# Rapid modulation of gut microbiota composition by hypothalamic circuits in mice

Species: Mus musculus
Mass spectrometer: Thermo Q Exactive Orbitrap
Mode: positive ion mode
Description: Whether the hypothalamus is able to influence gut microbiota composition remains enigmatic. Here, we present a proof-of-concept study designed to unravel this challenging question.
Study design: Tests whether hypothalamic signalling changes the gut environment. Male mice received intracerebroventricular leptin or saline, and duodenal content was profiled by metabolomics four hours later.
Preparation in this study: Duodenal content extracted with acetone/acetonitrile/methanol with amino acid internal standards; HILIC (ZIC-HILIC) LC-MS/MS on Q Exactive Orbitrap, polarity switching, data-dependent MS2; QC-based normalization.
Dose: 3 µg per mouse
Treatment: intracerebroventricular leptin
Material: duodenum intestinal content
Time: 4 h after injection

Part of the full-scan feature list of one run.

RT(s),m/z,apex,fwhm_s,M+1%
382,142.1224,1.3e6,13,-
382,118.0861,6.3e5,33,-
382,74.0600,4.9e5,20,-
382,172.1330,4.3e5,13,8
382,100.1120,3.0e5,17,-
382,275.1749,2.9e5,23,-
382,168.1382,1.8e5,17,-
382,213.1231,1.0e5,23,-
382,550.3510,8.3e4,33,-
382,155.0814,3.7e4,72,-
385,130.1226,1.1e6,13,-
385,535.3226,8.3e5,23,-
385,166.0722,7.2e5,13,-
385,218.1133,4.8e5,13,-
385,72.0808,2.9e5,23,-
385,83.0397,2.7e5,20,-
385,201.0868,1.7e5,13,-
385,103.9551,6.3e4,17,-
385,206.0481,4.6e4,27,-
385,483.2753,4.4e4,33,-
388,344.2538,1.4e6,17,16
388,442.3524,1.2e6,10,29
388,60.0446,7.8e5,26,-
388,774.5418,6.4e5,10,49
388,99.0804,5.1e5,13,-
388,780.5888,4.9e5,17,45
388,166.0531,3.9e5,13,-
388,70.0652,3.7e5,13,-
388,143.1259,3.3e5,13,-
388,144.1018,2.9e5,13,-
388,468.3681,2.5e5,17,-
388,184.0637,2.4e5,13,-
388,804.5893,1.9e5,13,58
388,142.0862,1.8e5,17,-
388,126.0217,1.3e5,13,-
388,174.1488,8.4e4,17,-
388,521.5119,4.3e4,62,-
388,199.1805,4.3e4,17,-
388,355.2833,4.0e4,43,-
388,115.0501,3.8e4,75,-
388,110.5217,3.6e4,36,-
391,400.2688,1.1e6,10,21
391,444.3681,1.1e6,13,-
391,84.0573,1.1e6,62,-
391,790.5371,4.3e5,10,43
391,438.3207,4.3e5,10,20
391,83.0402,4.2e5,17,-
391,398.2532,4.1e5,10,-
391,83.0803,3.5e5,23,-
391,359.1919,2.9e5,13,-
391,443.3226,2.2e5,13,-
391,216.1593,2.0e5,13,-
391,547.3405,8.6e4,13,-
391,186.1488,5.7e4,23,-
391,158.1176,5.4e4,17,-
395,766.5370,1.1e6,17,48
395,386.2895,8.8e5,10,24
395,412.3054,4.3e5,13,28
395,118.1225,1.7e5,27,-
395,146.0923,1.0e5,13,-
398,764.5213,1.4e6,13,45
398,384.2738,7.1e5,10,21
398,388.3053,3.2e5,10,-
398,754.5364,1.7e5,10,-
398,782.5675,1.1e5,20,45
398,392.2540,9.4e4,20,-
401,700.5268,6.1e5,20,38
401,754.5710,5.5e5,17,47
401,83.0808,4.5e5,20,-
401,298.1141,4.0e5,13,-
401,114.0913,3.8e5,17,-
401,726.5387,3.3e5,17,44
401,728.5574,3.3e5,13,51
401,782.6038,3.1e5,13,52
401,796.5839,2.4e5,13,35
401,360.2740,1.9e5,10,-
401,152.0706,6.6e4,50,-
401,209.0919,4.4e4,40,-
401,302.2070,3.3e4,46,-
401,171.0762,3.0e4,50,-
405,151.0613,8.8e5,17,-
405,83.0395,3.8e5,10,-
405,730.5369,2.4e5,13,-
405,170.0810,8.8e4,23,-
408,279.1699,8.3e5,16,17
408,60.0446,7.5e5,13,5
408,358.2218,1.9e5,13,-
408,758.5669,1.6e5,30,-
411,344.2538,1.2e6,16,15
411,130.1589,7.6e5,16,-
411,772.5834,5.3e5,10,-
411,72.0808,3.0e5,26,-
411,203.1388,3.0e5,43,-
411,346.2220,1.6e5,16,-
411,83.0521,1.3e5,20,-
411,61.0286,1.3e5,62,-
411,730.5704,1.2e5,13,-
411,758.6031,6.2e4,13,-
411,106.0520,5.9e4,23,-
415,60.0446,1.0e6,36,4
